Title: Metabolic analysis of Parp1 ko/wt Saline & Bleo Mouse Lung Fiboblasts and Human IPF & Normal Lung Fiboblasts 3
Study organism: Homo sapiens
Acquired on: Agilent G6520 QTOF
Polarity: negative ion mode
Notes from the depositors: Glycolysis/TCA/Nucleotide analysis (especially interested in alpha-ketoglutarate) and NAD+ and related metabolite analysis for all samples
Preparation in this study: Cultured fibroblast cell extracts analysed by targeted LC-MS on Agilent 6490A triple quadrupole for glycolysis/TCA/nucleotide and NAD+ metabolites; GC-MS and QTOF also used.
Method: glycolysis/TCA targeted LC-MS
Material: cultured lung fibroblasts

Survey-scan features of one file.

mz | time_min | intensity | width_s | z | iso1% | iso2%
318.077 | 16.27 | 1.7e3 | 19 | - | - | -
241.071 | 16.27 | 9.5e2 | 13 | - | - | -
329.205 | 16.27 | 8.0e2 | 12 | - | - | -
367.123 | 16.29 | 2.4e3 | 15 | - | - | -
375.170 | 16.29 | 1.8e3 | 11 | 1 | 24 | 40
243.159 | 16.29 | 1.4e3 | 8 | - | - | -
284.264 | 16.29 | 1.1e3 | 8 | - | - | -
193.054 | 16.29 | 1.0e3 | 42 | - | - | -
361.180 | 16.30 | 1.5e3 | 15 | - | - | -
111.007 | 16.30 | 1.3e3 | 18 | - | - | -
227.201 | 16.30 | 1.2e3 | 90 | - | - | -
316.173 | 16.30 | 8.2e2 | 11 | - | - | -
303.144 | 16.30 | 7.6e2 | 6 | - | - | -
323.098 | 16.32 | 3.0e3 | 14 | - | - | -
157.122 | 16.34 | 1.9e3 | 91 | - | - | -
249.038 | 16.34 | 1.8e3 | 9 | - | - | -
116.969 | 16.34 | 1.6e3 | 36 | - | - | -
285.204 | 16.34 | 1.5e3 | 13 | - | - | -
143.106 | 16.34 | 1.1e3 | 92 | - | - | -
487.281 | 16.34 | 9.1e2 | 14 | - | - | -
472.242 | 16.34 | 8.1e2 | 16 | - | - | -
232.923 | 16.35 | 2.1e3 | 16 | 1 | 19 | -
245.112 | 16.35 | 1.2e3 | 8 | - | - | -
283.185 | 16.35 | 1.2e3 | 9 | - | - | -
210.928 | 16.35 | 1.1e3 | 16 | - | - | -
187.059 | 16.35 | 7.8e2 | 7 | - | - | -
385.219 | 16.35 | 7.8e2 | 4 | - | - | -
136.891 | 16.37 | 1.6e3 | 33 | - | - | -
176.045 | 16.37 | 1.1e3 | 81 | - | - | -
286.909 | 16.37 | 9.4e2 | 18 | - | - | -
145.014 | 16.39 | 1.3e3 | 12 | - | - | -
134.894 | 16.40 | 3.4e3 | 44 | - | - | -
243.157 | 16.40 | 2.3e3 | 9 | - | - | -
257.173 | 16.40 | 1.6e3 | 8 | - | - | -
177.040 | 16.40 | 1.4e3 | 22 | - | - | -
94.980 | 16.40 | 1.1e3 | 16 | - | - | -
233.079 | 16.40 | 1.0e3 | 10 | - | - | -
208.071 | 16.40 | 8.1e2 | 54 | - | - | -
176.983 | 16.42 | 1.6e3 | 70 | - | - | -
203.082 | 16.42 | 1.5e3 | 6 | - | - | -
111.008 | 16.42 | 1.4e3 | 27 | - | - | -
226.996 | 16.42 | 1.3e3 | 17 | - | - | -
191.017 | 16.42 | 8.1e2 | 6 | - | - | -
305.076 | 16.42 | 7.8e2 | 15 | - | - | -
152.938 | 16.44 | 1.4e3 | 22 | - | - | -
984.002 | 16.44 | 1.3e3 | 35 | - | - | -
130.050 | 16.45 | 2.4e3 | 12 | - | - | -
188.057 | 16.45 | 2.2e3 | 10 | - | - | -
215.125 | 16.45 | 1.7e3 | 8 | - | - | -
159.065 | 16.45 | 1.4e3 | 12 | - | - | -
205.070 | 16.45 | 9.0e2 | 9 | - | - | -
161.045 | 16.47 | 3.4e3 | 11 | - | - | -
157.085 | 16.47 | 8.1e2 | 13 | - | - | -
235.179 | 16.47 | 7.7e2 | 24 | - | - | -
173.082 | 16.49 | 2.7e3 | 20 | - | - | -
145.050 | 16.49 | 2.5e3 | 14 | - | - | -
136.934 | 16.49 | 1.0e3 | 48 | - | - | -
194.944 | 16.49 | 9.1e2 | 27 | - | - | -
232.008 | 16.49 | 8.2e2 | 8 | - | - | -
281.247 | 16.50 | 1.3e3 | 29 | - | - | -
210.029 | 16.50 | 1.2e3 | 12 | - | - | -
173.080 | 16.52 | 2.7e3 | 12 | - | - | -
241.216 | 16.52 | 1.4e3 | 120 | - | - | -
131.035 | 16.52 | 1.4e3 | 21 | - | - | -
611.141 | 16.52 | 1.3e3 | 24 | - | - | -
171.063 | 16.52 | 1.1e3 | 6 | - | - | -
856.978 | 16.52 | 8.4e2 | 23 | - | - | -
857.974 | 16.54 | 1.5e3 | 165 | 1 | 23 | -
940.001 | 16.54 | 7.7e2 | 12 | - | - | -
635.123 | 16.57 | 9.5e2 | 11 | - | - | -
671.096 | 16.57 | 8.3e2 | 11 | - | - | -
92.927 | 16.57 | 8.3e2 | 18 | - | - | -
115.074 | 16.59 | 1.5e3 | 37 | - | - | -
156.999 | 16.59 | 1.4e3 | 7 | - | - | -
322.045 | 16.59 | 1.2e3 | 17 | - | - | -
117.017 | 16.60 | 2.2e3 | 17 | - | - | -
275.021 | 16.60 | 2.0e3 | 12 | - | - | -
154.994 | 16.60 | 1.9e3 | 14 | - | - | -
116.969 | 16.60 | 1.6e3 | 95 | - | - | -
651.099 | 16.60 | 1.2e3 | 15 | 1 | 24 | -
170.969 | 16.62 | 1.2e3 | 7 | - | - | -
230.920 | 16.62 | 1.1e3 | 14 | - | - | -
236.989 | 16.62 | 8.1e2 | 17 | - | - | -
299.005 | 16.62 | 7.8e2 | 22 | - | - | -
308.991 | 16.64 | 1.7e3 | 12 | - | - | -
281.248 | 16.64 | 1.3e3 | 102 | - | - | -
630.131 | 16.65 | 1.5e3 | 9 | - | - | -
190.972 | 16.65 | 1.2e3 | 13 | - | - | -
624.050 | 16.67 | 1.9e3 | 11 | 1 | 27 | -
289.022 | 16.67 | 1.5e3 | 6 | - | - | -
536.074 | 16.67 | 1.2e3 | 10 | - | - | -
136.936 | 16.67 | 1.0e3 | 7 | - | - | -
284.265 | 16.69 | 1.2e3 | 37 | - | - | -
174.047 | 16.69 | 1.2e3 | 7 | - | - | -
257.042 | 16.70 | 1.5e3 | 12 | - | - | -
152.944 | 16.70 | 1.0e3 | 11 | - | - | -
558.061 | 16.70 | 8.1e2 | 16 | - | - | -
288.967 | 16.72 | 9.5e2 | 8 | - | - | -
302.944 | 16.73 | 2.6e3 | 14 | - | - | -
132.028 | 16.73 | 7.6e2 | 9 | - | - | -
588.097 | 16.75 | 1.1e3 | 13 | - | - | -
496.982 | 16.75 | 1.1e3 | 10 | - | - | -
116.009 | 16.75 | 9.9e2 | 8 | - | - | -
311.011 | 16.75 | 9.7e2 | 15 | - | - | -
481.010 | 16.75 | 9.7e2 | 10 | - | - | -
254.964 | 16.75 | 7.9e2 | 8 | - | - | -
278.033 | 16.77 | 3.1e3 | 14 | - | - | -
401.021 | 16.78 | 1.9e3 | 10 | - | - | -
332.043 | 16.78 | 1.8e3 | 16 | - | - | -
304.941 | 16.78 | 1.2e3 | 12 | - | - | -
154.991 | 16.78 | 8.8e2 | 4 | - | - | -
136.983 | 16.78 | 8.1e2 | 10 | - | - | -
459.030 | 16.80 | 3.0e3 | 11 | 1 | 20 | -
286.970 | 16.80 | 2.8e3 | 15 | - | - | -
305.039 | 16.80 | 2.2e3 | 7 | - | - | -
511.020 | 16.80 | 1.9e3 | 11 | - | - | -
560.076 | 16.80 | 9.9e2 | 16 | - | - | -
171.062 | 16.82 | 1.8e3 | 17 | - | - | -
243.026 | 16.82 | 1.4e3 | 11 | - | - | -
701.989 | 16.82 | 1.2e3 | 23 | - | - | -
564.068 | 16.82 | 8.8e2 | 14 | - | - | -
686.135 | 16.82 | 8.4e2 | 15 | - | - | -
703.982 | 16.82 | 8.1e2 | 20 | - | - | -
323.002 | 16.82 | 7.7e2 | 8 | - | - | -
134.899 | 16.83 | 2.4e3 | 4 | - | - | -
306.988 | 16.83 | 1.9e3 | 11 | - | - | -
78.959 | 16.83 | 1.8e3 | 21 | - | - | -
270.964 | 16.83 | 1.4e3 | 6 | - | - | -
391.568 | 16.83 | 1.1e3 | 11 | - | - | -
236.985 | 16.83 | 1.0e3 | 7 | - | - | -
717.960 | 16.83 | 1.0e3 | 17 | - | - | -
785.982 | 16.83 | 8.8e2 | 6 | - | - | -
348.085 | 16.83 | 8.7e2 | 13 | - | - | -
299.000 | 16.83 | 8.7e2 | 14 | - | - | -
686.144 | 16.83 | 8.6e2 | 16 | - | - | -
526.995 | 16.85 | 1.8e3 | 14 | - | - | -
243.029 | 16.85 | 1.4e3 | 12 | - | - | -
247.042 | 16.85 | 1.3e3 | 17 | - | - | -
364.946 | 16.85 | 1.2e3 | 9 | - | - | -
348.963 | 16.85 | 1.2e3 | 8 | - | - | -
291.037 | 16.85 | 1.0e3 | 15 | - | - | -
856.979 | 16.85 | 9.6e2 | 20 | - | - | -
822.099 | 16.85 | 8.3e2 | 13 | - | - | -
763.976 | 16.85 | 7.9e2 | 14 | - | - | -
386.996 | 16.87 | 2.6e3 | 6 | - | - | -
319.040 | 16.87 | 1.7e3 | 9 | - | - | -
495.058 | 16.87 | 1.4e3 | 10 | - | - | -
346.993 | 16.87 | 1.1e3 | 18 | - | - | -
571.041 | 16.87 | 1.0e3 | 12 | - | - | -
910.061 | 16.87 | 9.9e2 | 19 | - | - | -
666.010 | 16.87 | 8.6e2 | 18 | - | - | -
525.069 | 16.88 | 2.2e3 | 13 | - | - | -
351.055 | 16.88 | 1.9e3 | 12 | - | - | -
494.043 | 16.88 | 1.6e3 | 12 | - | - | -
431.032 | 16.88 | 1.4e3 | 12 | - | - | -
904.058 | 16.88 | 1.3e3 | 15 | 1 | 37 | -
726.017 | 16.88 | 1.1e3 | 9 | - | - | -
358.089 | 16.88 | 8.8e2 | 19 | - | - | -
160.963 | 16.88 | 8.7e2 | 15 | - | - | -
249.030 | 16.88 | 8.2e2 | 7 | - | - | -
190.035 | 16.88 | 8.2e2 | 12 | - | - | -
343.017 | 16.88 | 8.0e2 | 6 | - | - | -
408.978 | 16.88 | 7.8e2 | 9 | - | - | -
888.082 | 16.90 | 1.7e3 | 15 | - | - | -
741.993 | 16.90 | 1.0e3 | 12 | - | - | -
188.963 | 16.90 | 1.0e3 | 9 | - | - | -
435.061 | 16.90 | 9.4e2 | 13 | - | - | -
384.980 | 16.90 | 9.0e2 | 7 | - | - | -
400.960 | 16.90 | 8.9e2 | 11 | - | - | -
264.037 | 16.90 | 8.6e2 | 12 | - | - | -
367.006 | 16.90 | 8.5e2 | 9 | - | - | -
336.998 | 16.92 | 2.4e3 | 17 | - | - | -
618.083 | 16.92 | 2.0e3 | 15 | 1 | 28 | -
609.067 | 16.92 | 1.2e3 | 8 | - | - | -
118.942 | 16.92 | 1.2e3 | 14 | - | - | -
358.987 | 16.92 | 1.0e3 | 12 | - | - | -
424.954 | 16.92 | 9.4e2 | 9 | - | - | -
676.955 | 16.92 | 7.8e2 | 7 | - | - | -
134.903 | 16.93 | 2.1e3 | 7 | - | - | -
942.015 | 16.93 | 1.1e3 | 12 | - | - | -
223.014 | 16.93 | 9.4e2 | 17 | - | - | -
638.991 | 16.93 | 9.3e2 | 12 | - | - | -
227.199 | 16.93 | 8.6e2 | 9 | - | - | -
367.011 | 16.93 | 8.6e2 | 9 | - | - | -
581.959 | 16.93 | 8.2e2 | 26 | - | - | -
318.980 | 16.95 | 2.1e3 | 12 | - | - | -
926.042 | 16.95 | 1.6e3 | 17 | 1 | 30 | -
341.022 | 16.95 | 1.1e3 | 8 | - | - | -
801.060 | 16.95 | 7.8e2 | 13 | - | - | -
191.019 | 16.97 | 3.4e3 | 20 | - | - | -
200.056 | 16.97 | 1.0e3 | 19 | - | - | -
300.977 | 16.97 | 8.3e2 | 11 | - | - | -
408.973 | 16.97 | 8.1e2 | 14 | - | - | -
817.035 | 16.98 | 1.3e3 | 12 | - | - | -
654.973 | 16.98 | 1.2e3 | 10 | - | - | -
614.962 | 16.98 | 8.6e2 | 18 | - | - | -
390.910 | 16.98 | 8.3e2 | 18 | - | - | -
334.953 | 17.00 | 2.5e3 | 18 | - | - | -
160.961 | 17.00 | 1.3e3 | 11 | - | - | -
334.950 | 17.02 | 2.7e3 | 23 | - | - | -
282.022 | 17.02 | 1.9e3 | 5 | - | - | -
176.981 | 17.02 | 1.7e3 | 11 | - | - | -
847.054 | 17.02 | 1.5e3 | 13 | - | - | -
281.002 | 17.02 | 1.3e3 | 19 | - | - | -
676.939 | 17.02 | 1.3e3 | 13 | - | - | -
296.975 | 17.02 | 1.0e3 | 20 | - | - | -
136.932 | 17.02 | 8.9e2 | 7 | - | - | -
382.097 | 17.02 | 8.8e2 | 16 | - | - | -
450.999 | 17.02 | 8.5e2 | 13 | - | - | -
869.036 | 17.02 | 7.7e2 | 15 | - | - | -
429.020 | 17.03 | 2.2e3 | 12 | - | - | -
885.012 | 17.03 | 1.7e3 | 10 | - | - | -
863.029 | 17.03 | 1.7e3 | 10 | - | - | -
535.035 | 17.03 | 1.1e3 | 16 | - | - | -
900.988 | 17.03 | 1.1e3 | 10 | 1 | 38 | -
235.045 | 17.03 | 1.1e3 | 7 | - | - | -
174.042 | 17.03 | 1.1e3 | 25 | - | - | -
640.956 | 17.03 | 8.1e2 | 12 | - | - | -
285.100 | 17.05 | 1.4e3 | 51 | - | - | -
380.001 | 17.05 | 1.0e3 | 16 | - | - | -
662.954 | 17.05 | 8.5e2 | 15 | - | - | -
678.932 | 17.05 | 8.4e2 | 13 | - | - | -
624.983 | 17.05 | 8.2e2 | 14 | - | - | -
582.071 | 17.07 | 2.7e3 | 8 | - | - | -
604.018 | 17.07 | 1.8e3 | 11 | - | - | -
522.040 | 17.07 | 1.5e3 | 13 | - | - | -
605.008 | 17.07 | 1.2e3 | 16 | - | - | -
193.052 | 17.07 | 1.0e3 | 36 | - | - | -
447.056 | 17.07 | 8.4e2 | 15 | - | - | -
709.941 | 17.07 | 7.8e2 | 89 | - | - | -
307.076 | 17.08 | 1.6e3 | 24 | - | - | -
344.029 | 17.08 | 1.5e3 | 19 | - | - | -
660.960 | 17.08 | 1.4e3 | 12 | - | - | -
620.028 | 17.08 | 1.2e3 | 9 | - | - | -
136.891 | 17.08 | 1.1e3 | 19 | - | - | -
173.006 | 17.10 | 2.4e3 | 10 | - | - | -
395.975 | 17.10 | 1.4e3 | 11 | - | - | -
427.076 | 17.10 | 1.4e3 | 10 | - | - | -
463.033 | 17.10 | 1.2e3 | 13 | - | - | -
359.999 | 17.10 | 1.2e3 | 12 | - | - | -
1007.997 | 17.10 | 8.4e2 | 84 | - | - | -
92.928 | 17.10 | 7.7e2 | 45 | - | - | -
558.057 | 17.12 | 2.0e3 | 16 | - | - | -
307.079 | 17.12 | 1.7e3 | 32 | - | - | -
755.983 | 17.12 | 1.3e3 | 270 | - | - | -
856.980 | 17.12 | 1.0e3 | 46 | - | - | -
1010.021 | 17.12 | 8.3e2 | 141 | - | - | -
426.079 | 17.13 | 1.6e3 | 10 | - | - | -
208.936 | 17.13 | 1.3e3 | 11 | - | - | -
583.058 | 17.13 | 1.3e3 | 9 | - | - | -
664.116 | 17.13 | 1.2e3 | 12 | - | - | -
122.028 | 17.13 | 9.3e2 | 14 | - | - | -
152.939 | 17.13 | 7.6e2 | 26 | - | - | -
984.007 | 17.15 | 1.5e3 | 49 | - | - | -
669.103 | 17.15 | 1.5e3 | 11 | - | - | -
328.057 | 17.15 | 9.7e2 | 16 | - | - | -
297.066 | 17.15 | 8.9e2 | 11 | - | - | -
246.888 | 17.15 | 8.3e2 | 22 | - | - | -
857.974 | 17.17 | 1.6e3 | 71 | - | - | -
196.060 | 17.17 | 1.3e3 | 11 | - | - | -
272.086 | 17.17 | 9.0e2 | 24 | - | - | -
223.018 | 17.17 | 8.7e2 | 10 | - | - | -
554.008 | 17.17 | 8.4e2 | 13 | - | - | -
978.973 | 17.17 | 7.5e2 | 33 | - | - | -
421.985 | 17.18 | 3.2e3 | 13 | - | - | -
428.056 | 17.18 | 1.7e3 | 13 | - | - | -
516.051 | 17.18 | 1.4e3 | 13 | - | - | -
210.925 | 17.18 | 1.3e3 | 22 | - | - | -
297.070 | 17.18 | 1.2e3 | 7 | - | - | -
622.146 | 17.18 | 9.6e2 | 8 | - | - | -
457.939 | 17.18 | 9.2e2 | 5 | - | - | -
691.088 | 17.18 | 8.3e2 | 10 | - | - | -
731.072 | 17.20 | 2.8e3 | 9 | 1 | 32 | 20
134.046 | 17.20 | 2.3e3 | 13 | - | - | -
360.983 | 17.20 | 2.2e3 | 14 | - | - | -
715.099 | 17.20 | 2.2e3 | 9 | 1 | 26 | -
345.010 | 17.20 | 1.5e3 | 13 | - | - | -
313.043 | 17.20 | 1.4e3 | 9 | - | - | -
398.957 | 17.20 | 1.3e3 | 7 | - | - | -
136.935 | 17.20 | 1.1e3 | 9 | - | - | -
477.943 | 17.20 | 1.1e3 | 11 | - | - | -
382.983 | 17.20 | 1.0e3 | 15 | - | - | -
479.939 | 17.20 | 9.7e2 | 10 | - | - | -
441.975 | 17.20 | 9.4e2 | 12 | - | - | -
493.022 | 17.20 | 8.3e2 | 9 | - | - | -
789.027 | 17.20 | 7.6e2 | 11 | - | - | -
380.986 | 17.22 | 1.8e3 | 11 | - | - | -
424.031 | 17.23 | 2.8e3 | 14 | - | - | -
708.045 | 17.23 | 2.1e3 | 9 | - | - | -
211.000 | 17.23 | 1.8e3 | 17 | - | - | -
692.067 | 17.23 | 1.4e3 | 11 | - | - | -
493.918 | 17.23 | 8.9e2 | 14 | - | - | -
422.995 | 17.23 | 8.1e2 | 7 | - | - | -
396.959 | 17.25 | 2.2e3 | 12 | - | - | -
238.870 | 17.25 | 1.1e3 | 13 | - | - | -
418.942 | 17.25 | 8.3e2 | 13 | - | - | -
150.941 | 17.25 | 7.6e2 | 18 | - | - | -
208.933 | 17.27 | 1.9e3 | 17 | - | - | -
240.868 | 17.27 | 1.5e3 | 11 | - | - | -
401.005 | 17.27 | 1.3e3 | 18 | - | - | -
227.201 | 17.27 | 1.0e3 | 26 | - | - | -
481.985 | 17.28 | 3.3e3 | 10 | - | - | -
254.980 | 17.28 | 3.3e3 | 8 | - | - | -
162.892 | 17.28 | 2.0e3 | 11 | - | - | -
249.035 | 17.28 | 1.7e3 | 22 | - | - | -
827.986 | 17.28 | 1.4e3 | 187 | - | - | -
239.871 | 17.28 | 7.8e2 | 10 | - | - | -
156.894 | 17.30 | 1.1e3 | 10 | - | - | -
442.979 | 17.30 | 1.0e3 | 9 | - | - | -
164.895 | 17.30 | 9.5e2 | 13 | - | - | -
539.943 | 17.30 | 9.4e2 | 9 | - | - | -
158.893 | 17.30 | 9.4e2 | 9 | - | - | -
421.002 | 17.31 | 2.6e3 | 9 | - | - | -
466.011 | 17.31 | 2.4e3 | 11 | - | - | -
458.958 | 17.31 | 1.4e3 | 12 | - | - | -
159.892 | 17.31 | 1.4e3 | 11 | - | - | -
286.908 | 17.31 | 1.2e3 | 15 | - | - | -
579.960 | 17.31 | 1.1e3 | 14 | - | - | -
237.869 | 17.31 | 1.1e3 | 10 | - | - | -
161.891 | 17.31 | 8.9e2 | 12 | - | - | -
145.014 | 17.31 | 8.7e2 | 46 | - | - | -
160.891 | 17.33 | 1.3e3 | 14 | - | - | -
116.966 | 17.33 | 1.2e3 | 11 | - | - | -
208.070 | 17.33 | 9.2e2 | 29 | - | - | -
270.934 | 17.33 | 7.6e2 | 5 | - | - | -
195.028 | 17.35 | 1.2e3 | 13 | - | - | -
304.057 | 17.35 | 8.6e2 | 8 | - | - | -
357.090 | 17.36 | 8.7e2 | 7 | - | - | -
394.952 | 17.36 | 8.7e2 | 19 | - | - | -
563.985 | 17.36 | 7.8e2 | 12 | - | - | -
192.955 | 17.38 | 1.3e3 | 13 | - | - | -
196.927 | 17.40 | 9.6e2 | 10 | - | - | -
304.062 | 17.40 | 7.8e2 | 16 | - | - | -
112.936 | 17.41 | 1.1e3 | 12 | - | - | -
356.996 | 17.41 | 1.0e3 | 30 | - | - | -
581.958 | 17.41 | 9.0e2 | 31 | - | - | -
235.044 | 17.41 | 7.6e2 | 25 | - | - | -
181.011 | 17.43 | 1.3e3 | 21 | - | - | -
281.245 | 17.43 | 9.9e2 | 9 | - | - | -
227.202 | 17.45 | 1.2e3 | 19 | - | - | -
386.029 | 17.45 | 1.2e3 | 15 | - | - | -
236.023 | 17.45 | 9.2e2 | 11 | - | - | -
412.822 | 17.45 | 8.2e2 | 11 | - | - | -
171.100 | 17.46 | 1.2e3 | 25 | - | - | -
606.068 | 17.48 | 2.4e3 | 19 | 1 | 34 | -
336.883 | 17.48 | 1.4e3 | 25 | - | - | -
305.044 | 17.48 | 1.2e3 | 12 | - | - | -
276.887 | 17.48 | 7.7e2 | 11 | - | - | -
229.012 | 17.50 | 2.9e3 | 10 | - | - | -
134.924 | 17.50 | 1.4e3 | 26 | - | - | -
196.930 | 17.50 | 1.3e3 | 10 | - | - | -
294.883 | 17.50 | 9.3e2 | 9 | - | - | -
296.870 | 17.50 | 8.7e2 | 7 | - | - | -
170.903 | 17.51 | 2.9e3 | 15 | - | - | -
135.030 | 17.51 | 1.7e3 | 29 | - | - | -
338.990 | 17.53 | 1.3e3 | 20 | - | - | -
548.810 | 17.55 | 1.1e3 | 16 | - | - | -
254.914 | 17.56 | 2.6e3 | 18 | - | - | -
472.816 | 17.56 | 1.3e3 | 24 | - | - | -
296.874 | 17.56 | 1.2e3 | 11 | - | - | -
356.856 | 17.56 | 8.7e2 | 25 | - | - | -
374.842 | 17.56 | 8.2e2 | 11 | - | - | -
334.865 | 17.58 | 1.7e3 | 20 | - | - | -
434.851 | 17.58 | 8.5e2 | 15 | - | - | -
272.869 | 17.60 | 2.5e3 | 26 | - | - | -
312.885 | 17.60 | 1.9e3 | 16 | - | - | -
586.768 | 17.60 | 1.5e3 | 21 | - | - | -
196.921 | 17.60 | 1.2e3 | 7 | - | - | -
570.792 | 17.60 | 1.0e3 | 22 | - | - | -
492.786 | 17.60 | 9.7e2 | 17 | - | - | -
158.926 | 17.60 | 8.6e2 | 20 | - | - | -
450.835 | 17.61 | 2.5e3 | 22 | - | - | -
178.972 | 17.61 | 1.7e3 | 29 | - | - | -
372.837 | 17.61 | 1.7e3 | 23 | - | - | -
292.869 | 17.61 | 1.3e3 | 30 | - | - | -
192.958 | 17.61 | 1.2e3 | 9 | - | - | -
564.785 | 17.61 | 1.2e3 | 20 | - | - | -
212.903 | 17.61 | 1.2e3 | 27 | - | - | -
452.807 | 17.61 | 1.1e3 | 24 | - | - | -
332.869 | 17.61 | 1.1e3 | 11 | - | - | -
368.833 | 17.63 | 3.4e3 | 25 | - | - | -
156.931 | 17.63 | 2.2e3 | 30 | - | - | -
602.742 | 17.63 | 1.2e3 | 18 | - | - | -
624.722 | 17.63 | 9.7e2 | 24 | - | - | -
256.897 | 17.63 | 9.1e2 | 17 | - | - | -
722.700 | 17.63 | 8.4e2 | 17 | - | - | -
78.958 | 17.65 | 2.9e3 | 35 | - | - | -
605.997 | 17.65 | 2.0e3 | 345 | - | - | -
116.969 | 17.65 | 1.2e3 | 9 | - | - | -
387.022 | 17.65 | 8.9e2 | 7 | - | - | -
306.833 | 17.65 | 8.8e2 | 16 | - | - | -
294.887 | 17.65 | 8.7e2 | 16 | - | - | -
412.823 | 17.65 | 8.0e2 | 10 | - | - | -
236.902 | 17.66 | 3.1e3 | 19 | - | - | -
252.922 | 17.66 | 2.3e3 | 27 | - | - | -
274.878 | 17.66 | 9.3e2 | 17 | - | - | -
572.757 | 17.66 | 7.9e2 | 15 | - | - | -
488.791 | 17.68 | 1.9e3 | 23 | - | - | -
291.030 | 17.68 | 1.4e3 | 35 | - | - | -
370.834 | 17.68 | 1.2e3 | 20 | - | - | -
